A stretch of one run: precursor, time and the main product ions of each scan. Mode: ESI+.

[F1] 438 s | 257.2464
masses = [89.056, 97.064, 133.084, 149.043, 191.147, 218.141, 239.146, 252.041]
heights = [54, 100, 17, 79, 67, 61, 89, 42]

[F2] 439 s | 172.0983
masses = [87.041, 112.075, 114.091, 130.060, 155.036, 158.802]
heights = [92, 100, 54, 71, 77, 13]

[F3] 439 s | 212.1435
masses = [105.034, 120.083, 123.115, 125.102, 125.984, 130.085, 131.089, 149.057, 153.035, 165.089, 190.104, 195.123, 212.143]
heights = [40, 28, 42, 19, 27, 19, 20, 32, 33, 27, 30, 36, 100]

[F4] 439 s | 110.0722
masses = [87.002, 88.002, 97.029, 98.967, 99.016, 100.014, 110.071]
heights = [78, 77, 61, 14, 100, 68, 70]

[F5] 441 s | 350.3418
masses = [109.103, 141.164, 151.098, 164.987, 170.162, 183.172, 221.945, 224.077, 231.164, 269.968, 274.090, 278.100, 305.250, 319.043, 322.326, 322.726, 329.173, 333.196, 334.293, 347.726, 350.341]
heights = [100, 65, 72, 58, 44, 51, 88, 61, 65, 35, 44, 69, 51, 46, 58, 7, 57, 60, 57, 81, 68]

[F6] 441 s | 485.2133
masses = [170.105, 172.092, 183.213, 194.077, 233.073, 254.094, 255.109, 256.104, 268.057, 269.295, 313.272, 314.169, 321.245, 324.199, 324.224, 335.221, 339.119, 339.229, 393.023, 411.105, 426.283, 427.877, 437.218, 446.231, 451.260, 465.356, 482.421, 483.238, 483.330]
heights = [26, 55, 29, 23, 24, 100, 32, 27, 12, 17, 22, 15, 26, 22, 9, 17, 21, 16, 15, 34, 30, 26, 18, 22, 23, 23, 26, 22, 11]

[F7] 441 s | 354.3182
masses = [77.004, 90.044, 93.034, 95.018, 95.090, 99.073, 103.059, 113.078, 123.115, 127.111, 131.089, 137.135, 158.081, 167.183, 168.068, 209.089, 238.243, 247.207, 251.268, 271.329, 272.197, 295.280, 303.308, 313.260, 313.292, 314.294, 321.310, 331.303, 331.377, 332.303, 333.305, 335.326, 338.340, 339.344, 349.313, 354.317]
heights = [14, 11, 11, 11, 15, 13, 13, 14, 11, 12, 12, 13, 11, 12, 12, 14, 12, 12, 11, 13, 12, 13, 12, 13, 30, 15, 13, 93, 13, 31, 21, 15, 73, 13, 22, 100]

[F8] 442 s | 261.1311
masses = [97.101, 112.123, 133.100, 184.103, 186.120, 197.983, 202.173, 203.135, 213.273, 214.119, 220.103, 238.952, 239.998, 258.080, 261.131]
heights = [16, 12, 8, 14, 11, 17, 12, 9, 15, 13, 4, 14, 18, 9, 100]

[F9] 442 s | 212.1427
masses = [99.118, 123.046, 123.091, 130.084, 141.103, 142.094, 149.057, 169.088, 183.094, 195.178, 212.142]
heights = [28, 18, 21, 20, 24, 20, 30, 23, 8, 16, 100]

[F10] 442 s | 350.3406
masses = [128.016, 130.132, 136.078, 149.130, 157.125, 185.120, 191.177, 225.200, 228.203, 230.141, 238.123, 240.088, 256.903, 264.948, 266.146, 271.014, 285.231, 292.118, 294.922, 295.048, 303.194, 308.336, 310.220, 329.100, 335.297]
heights = [58, 61, 54, 70, 28, 72, 79, 54, 81, 82, 79, 86, 82, 61, 51, 47, 21, 72, 30, 96, 86, 82, 100, 63, 72]

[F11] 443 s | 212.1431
masses = [107.103, 120.083, 124.056, 130.086, 135.103, 140.999, 150.173, 152.070, 165.074, 167.085, 169.085, 194.088, 212.143]
heights = [19, 28, 24, 32, 22, 36, 6, 19, 36, 16, 11, 21, 100]

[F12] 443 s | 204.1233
masses = [121.087, 125.057, 130.089, 144.108, 144.998, 148.093, 160.090, 163.097, 164.956, 175.121, 204.123]
heights = [39, 44, 60, 83, 53, 29, 34, 33, 50, 45, 100]

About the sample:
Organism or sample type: Homo sapiens
Instrument: maXis (Bruker Daltonics maXis series)
Preparation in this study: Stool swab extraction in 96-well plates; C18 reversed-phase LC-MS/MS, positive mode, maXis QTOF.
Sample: material: human stool
Study: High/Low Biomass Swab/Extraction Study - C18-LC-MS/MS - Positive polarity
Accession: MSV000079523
